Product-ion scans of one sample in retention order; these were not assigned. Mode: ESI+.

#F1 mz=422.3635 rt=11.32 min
81.0699 5
85.1014 10
87.0443 6
89.0599 29
95.0856 19
97.1014 12
117.0547 100
123.0806 23
133.0860 8
140.1071 70
157.1336 5
158.1178 82
163.0967 7
166.1234 4
195.1234 7
223.1179 11
391.3428 7
404.3524 5

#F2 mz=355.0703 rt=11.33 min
91.0575 100
103.0758 4
268.9790 21
285.0101 99
303.0192 17
314.2578 5
355.0699 90

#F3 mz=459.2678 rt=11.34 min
291.0780 57
347.1412 46
403.2038 100
459.2660 11

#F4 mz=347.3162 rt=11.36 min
85.1014 16
89.0599 100
107.0705 6
133.0861 20
151.0967 33

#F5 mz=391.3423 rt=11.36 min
81.0701 13
85.1012 15
89.0598 100
95.0855 5
99.0803 8
107.0704 4
109.1012 4
111.0807 6
133.0860 36
133.1009 5
195.1228 21
343.0392 4
350.2602 24

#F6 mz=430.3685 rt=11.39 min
81.0702 18
91.0540 8
93.0700 100
95.0856 12
98.0965 19
105.0700 11
107.0857 13
109.1014 16
110.0965 19
111.1169 7
121.1013 8
123.1169 5
133.1014 91
149.0963 7
150.1280 11
151.1120 56
166.1226 7
168.1385 43
245.2265 4
263.2365 7
311.2943 7
430.3688 42

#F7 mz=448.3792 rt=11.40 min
81.0700 7
84.0810 8
85.0650 78
93.0699 9
95.0856 8
97.1014 6
107.0857 21
108.0809 11
109.0650 9
121.1013 16
123.0804 5
125.0963 8
131.0857 19
148.1120 26
149.0963 68
166.1229 100
167.1068 29
282.2786 12
430.3695 6

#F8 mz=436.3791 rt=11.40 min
95.0856 6
109.1013 20
119.0856 4
137.0962 7
154.1228 100
172.1334 96
418.3682 6
436.3832 14

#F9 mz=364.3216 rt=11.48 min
82.0654 100
83.0494 23
100.0758 47

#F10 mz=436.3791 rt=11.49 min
95.0856 15
97.0650 10
109.1014 20
117.0547 8
122.0965 6
137.0961 15
140.1072 16
154.1228 100
155.1066 5
172.1335 90
418.3672 4

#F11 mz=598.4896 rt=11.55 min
83.0857 6
85.1014 14
87.0440 4
89.0598 100
111.1169 4
117.0910 4
133.0861 51
177.1124 16
299.2947 5
371.2276 6
447.3476 6
581.4673 6

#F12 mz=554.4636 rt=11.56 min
85.1014 15
89.0598 100
97.1012 6
117.0911 5
133.0860 58
177.1123 16
299.2944 5
327.2014 10
537.4360 12

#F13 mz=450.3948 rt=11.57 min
81.0702 5
93.0701 7
107.0857 4
133.1014 8
151.1120 7
154.1229 8
168.1385 88
186.1491 100
432.3847 9

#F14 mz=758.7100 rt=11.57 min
196.1699 100
213.1965 31
460.4153 7
477.4422 15

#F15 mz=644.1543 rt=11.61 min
91.0575 46
107.0524 10
114.0735 4
149.0452 19
167.0557 47
181.0711 10
237.0795 8
239.0949 6
253.0751 4
282.9942 4
285.0094 8
297.0454 8
299.0618 37
359.0290 25
371.0655 100
418.9968 20
445.0849 8
475.0039 32
493.0183 9
563.0748 32

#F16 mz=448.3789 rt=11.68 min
81.0699 4
109.1012 8
154.1228 37
166.1228 11
184.1333 7
186.1491 100
416.3546 6
448.3825 43

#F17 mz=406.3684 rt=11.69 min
81.0702 8
91.0543 8
93.0700 100
98.0965 10
105.0700 6
107.0858 7
109.1014 6
110.0966 17
124.1120 4
125.0963 6
133.1013 87
142.1230 14
150.1279 15
151.1120 69
168.1385 43
256.2637 86

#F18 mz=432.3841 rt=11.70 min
81.0702 14
83.0858 4
91.0542 9
93.0701 100
95.0856 5
97.1013 4
98.0966 19
105.0701 8
107.0857 15
108.0810 5
109.1013 7
110.0966 19
133.1013 79
150.1280 14
151.1120 52
168.1386 43
282.2792 14
432.3846 12

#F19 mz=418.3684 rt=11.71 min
79.0546 21
81.0702 10
91.0543 7
93.0701 22
95.0858 13
107.0855 26
109.1016 13
119.0856 27
121.1013 4
124.1124 67
136.1124 18
137.0965 15
138.1280 45
139.1119 100
153.1389 9
154.1230 59
156.1385 37
282.2792 7
386.3433 15

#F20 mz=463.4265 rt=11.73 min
93.0701 5
109.1014 11
154.1229 100
168.1386 5
171.1494 65
199.1808 9

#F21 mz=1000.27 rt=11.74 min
91.0575 64
149.0449 9
167.0557 23
223.0641 40
225.0433 47
227.0224 10
268.9782 13
281.0508 10
283.0305 9
285.0097 60
297.0815 5
299.0616 100
303.0197 8
341.0169 6
342.9978 8
344.9788 5
355.0706 88
359.0291 56
371.1022 17
373.0811 10
429.0893 24
447.3468 5

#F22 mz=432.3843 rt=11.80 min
81.0701 11
83.0858 4
91.0543 8
93.0700 100
95.0856 4
97.1013 5
98.0966 9
105.0700 7
107.0857 10
109.1013 7
110.0966 20
133.1013 82
150.1280 14
151.1120 57
168.1386 47
247.2421 4
282.2791 14
432.3853 20

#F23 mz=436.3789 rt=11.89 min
81.0701 6
89.0598 13
95.0856 24
97.1013 11
123.0804 5
133.0860 6
140.1071 47
154.1591 4
172.1334 100
172.1696 45
195.1232 5
419.3737 5

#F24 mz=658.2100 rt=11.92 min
91.0575 25
107.0525 4
167.0555 6
181.0711 4
223.0638 7
225.0430 6
227.2009 6
237.0795 100
239.0953 11
253.0744 5
268.9778 4
285.0096 29
299.0617 22
327.0927 8
355.0703 76
359.0292 6
373.0815 10

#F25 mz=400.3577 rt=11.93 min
81.0701 9
83.0855 12
91.0542 22
95.0857 11
97.1012 9
109.1015 8
111.1171 7
119.0856 100
121.1012 10
135.1174 6
136.0760 7
149.1327 11
247.2412 17
265.2527 14
282.2788 46

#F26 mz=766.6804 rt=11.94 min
91.0574 2
357.0688 1
358.0697 1
420.9930 1
457.3766 20
485.4079 20
766.6800 100

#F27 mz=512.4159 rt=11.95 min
85.1015 15
89.0598 100
117.0912 4
133.0859 50
177.1119 15
257.2471 8
327.2017 8
495.3894 12
512.4158 13

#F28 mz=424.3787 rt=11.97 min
89.0598 8
109.1013 9
137.0965 4
154.1228 81
186.1490 100

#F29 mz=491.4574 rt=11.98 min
210.1854 100
227.2119 17
474.4310 4

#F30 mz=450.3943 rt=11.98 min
109.1013 11
137.0962 4
154.1228 65
186.1490 100
418.3683 4

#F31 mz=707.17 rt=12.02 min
91.0576 30
93.0545 5
167.0562 4
172.8907 4
239.0872 6
285.0135 5
287.0077 9
288.0071 7
299.0627 4
301.0598 9
323.7552 5
357.0704 10
358.0712 10
362.0268 4
371.1656 7
416.4846 5
431.4034 4
587.4142 100

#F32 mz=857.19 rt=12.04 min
91.0574 19
114.8575 3
223.0640 5
225.0427 4
227.0399 3
285.0095 4
286.0106 4
299.0622 11
300.0610 5
301.0594 5
302.0597 5
303.0597 3
355.0703 5
356.0712 10
357.0687 11
358.0680 5
359.0275 3
359.0704 3
361.0255 6
362.0270 3
632.1415 3
857.1866 100

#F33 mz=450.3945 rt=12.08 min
109.1013 12
137.0962 4
154.1228 65
186.1490 100

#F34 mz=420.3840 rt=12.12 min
79.0545 23
81.0701 6
93.0699 5
95.0855 6
107.0856 28
124.1122 65
138.1278 58
139.1118 100
156.1385 40
156.1745 7
388.3581 10

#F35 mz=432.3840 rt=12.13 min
81.0701 5
91.0543 21
93.0700 40
95.0856 6
107.0856 6
110.0966 5
119.0856 83
133.1013 5
136.1122 100
138.1278 5
151.1119 38
168.1384 45
400.3579 8

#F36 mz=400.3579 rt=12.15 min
91.0543 13
93.0700 10
119.0857 100
136.1122 34

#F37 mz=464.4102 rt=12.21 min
81.0702 6
91.0543 4
93.0699 4
119.0857 11
136.1123 11
168.1385 82
200.1647 100
432.3844 8

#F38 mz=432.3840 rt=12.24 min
91.0543 21
93.0700 38
95.0856 5
110.0965 6
119.0856 78
133.1011 4
136.1122 100
138.1279 5
151.1119 40
168.1385 50
400.3576 8

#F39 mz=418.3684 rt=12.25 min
81.0700 5
85.0649 5
91.0543 10
93.0699 33
95.0856 16
109.1012 11
110.0964 5
111.0804 5
119.0857 25
136.1121 26
137.0961 18
154.1227 100
282.2792 8

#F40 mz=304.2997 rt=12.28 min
80.0497 18
91.0544 2
304.2997 100

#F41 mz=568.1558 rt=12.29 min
91.0576 22
107.0521 7
149.0452 10
154.1225 6
163.0607 39
167.0555 26
181.0712 95
186.1488 16
226.9514 8
237.0795 18
281.0504 6
283.0316 8
297.0458 83
299.0614 92
344.9770 50
359.0281 17
415.0379 43
519.1030 100

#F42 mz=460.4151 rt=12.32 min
81.0701 9
83.0856 4
91.0543 8
93.0700 100
97.1015 5
98.0965 13
105.0701 6
107.0858 8
109.1017 5
110.0965 17
133.1013 86
150.1279 15
151.1119 72
168.1385 34
275.2730 4
293.2824 4
310.3098 18

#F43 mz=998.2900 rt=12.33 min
91.0574 100
114.0731 6
149.0452 15
167.0555 32
223.0638 12
225.0431 27
239.0951 13
268.9785 14
281.0507 10
283.0307 7
285.0096 91
299.0615 92
303.0196 10
341.0201 5
342.9976 9
344.9770 7
355.0702 95
359.0289 79
371.1018 21
373.0816 9
429.0898 30
447.3481 5

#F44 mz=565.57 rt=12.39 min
281.2948 30
282.2789 100
299.3057 23
309.3261 29
310.3102 100
327.3366 21
565.5664 14

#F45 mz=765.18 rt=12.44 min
91.0575 100
167.0557 37
223.0644 17
225.0431 22
285.0101 25
286.0100 20
287.0077 14
299.0620 19
300.0627 23
301.0598 21
355.0694 36
356.0722 50
357.0694 49
358.0692 41
359.0288 30
360.0290 44
361.0276 46
362.0264 34
429.0887 14
430.0895 39
431.0865 41
432.0868 36

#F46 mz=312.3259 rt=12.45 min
88.0759 4
90.9768 14
102.0915 4
107.9669 13
158.9646 5
271.3205 5
312.3264 100

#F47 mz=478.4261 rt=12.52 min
182.1542 83
214.1804 100
446.3996 8

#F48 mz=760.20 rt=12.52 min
91.0575 48
114.0736 5
149.0451 5
167.0560 11
223.0641 42
225.0434 39
227.0222 8
268.9788 8
281.0509 10
283.0305 7
285.0095 45
297.0461 7
297.0828 7
299.0622 88
303.0208 7
353.0723 5
355.0705 100
359.0295 40
371.1026 25
373.0818 11
429.0900 22
447.3460 5

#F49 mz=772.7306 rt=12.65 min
210.1856 100
227.2121 24
474.4322 7
491.4578 16

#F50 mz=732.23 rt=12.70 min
91.0575 24
167.0555 8
223.0641 11
225.0433 8
237.0796 100
253.0744 39
285.0097 18
299.0616 33
355.0704 37
359.0291 27
371.1030 4
373.0823 5
429.0894 16

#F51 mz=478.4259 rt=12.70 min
95.0856 5
109.1013 9
137.0963 4
154.1228 63
186.1490 100
446.4001 4

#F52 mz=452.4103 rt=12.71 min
109.1013 10
137.0966 4
154.1229 68
186.1490 100
411.2176 5

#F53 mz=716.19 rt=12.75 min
91.0575 31
107.0524 17
154.1229 9
163.0609 14
167.0553 13
181.0711 32
223.0638 8
225.0436 11
227.0229 6
237.0797 100
241.0387 7
253.0741 17
285.0104 14
299.0618 21
311.0992 7
313.0770 18
327.0935 37
355.0706 32
359.0290 41
371.0647 9
429.0916 7
445.0838 33

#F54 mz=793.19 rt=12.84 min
91.0575 100
167.0557 35
237.0796 57
238.0808 36
239.0753 20
285.0097 33
286.0096 22
287.0070 17
299.0614 52
300.0626 40
301.0600 29
355.0704 41
356.0714 39
357.0688 28
358.0678 22
359.0292 44
360.0297 42
361.0276 26
371.0640 31
372.0653 28
445.0837 29
446.0846 38

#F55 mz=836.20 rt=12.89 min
91.0575 86
149.0451 20
167.0555 54
223.0640 56
225.0435 54
227.0223 9
239.0957 20
268.9784 7
281.0516 11
285.0099 43
299.0617 100
344.9771 11
355.0702 74
357.0656 4
359.0290 43
371.1029 7
415.0371 14
418.9952 30
429.0923 14
475.0033 23
493.0139 7
563.0735 8

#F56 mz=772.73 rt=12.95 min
210.1855 100
227.2121 23
474.4306 6
491.4578 16

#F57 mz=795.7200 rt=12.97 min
91.0578 1
237.0798 1
299.0633 1
513.4407 13
514.4439 21
795.7153 100

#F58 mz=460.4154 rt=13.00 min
91.0543 19
93.0700 35
95.0854 4
110.0963 4
119.0856 76
136.1122 100
151.1119 33
168.1385 43
428.3881 9

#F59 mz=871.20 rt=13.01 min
90.9766 3
91.0575 22
92.0567 3
93.0547 3
167.0559 3
225.0436 5
226.9526 3
237.0794 4
239.0764 3
285.0109 4
287.0063 9
288.0076 3
299.0616 9
300.0609 3
301.0580 5
302.0599 3
356.0715 5
357.0686 9
358.0701 12
361.0271 9
362.0243 3
871.2028 100

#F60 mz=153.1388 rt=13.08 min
79.9967 4
89.0020 66
98.0073 17
100.0142 3
101.0112 11
112.0179 17
117.9595 17
118.9674 3
135.9701 10
140.9755 7
153.1387 100

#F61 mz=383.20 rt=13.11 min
90.9767 79
137.0554 7
140.8281 6
218.8675 9
276.8719 7
306.6704 7
327.9789 7
336.8945 10
383.2040 100

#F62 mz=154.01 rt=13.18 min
84.9599 92
89.0020 22
89.9509 15
89.9625 10
90.0008 62
90.0197 14
98.0073 9
99.0061 26
99.9871 15
101.0115 49
102.9703 22
112.9668 100
112.9788 15
113.0167 12
113.9637 19
117.9592 10
117.9976 10
120.9811 13
130.9775 35
130.9892 28
131.9742 11
141.9588 14

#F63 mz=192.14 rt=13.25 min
100.0758 6
119.0492 100
123.9643 5
128.0193 12
192.1384 83

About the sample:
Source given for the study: environmental samples
Acquired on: Q Exactive
Preparation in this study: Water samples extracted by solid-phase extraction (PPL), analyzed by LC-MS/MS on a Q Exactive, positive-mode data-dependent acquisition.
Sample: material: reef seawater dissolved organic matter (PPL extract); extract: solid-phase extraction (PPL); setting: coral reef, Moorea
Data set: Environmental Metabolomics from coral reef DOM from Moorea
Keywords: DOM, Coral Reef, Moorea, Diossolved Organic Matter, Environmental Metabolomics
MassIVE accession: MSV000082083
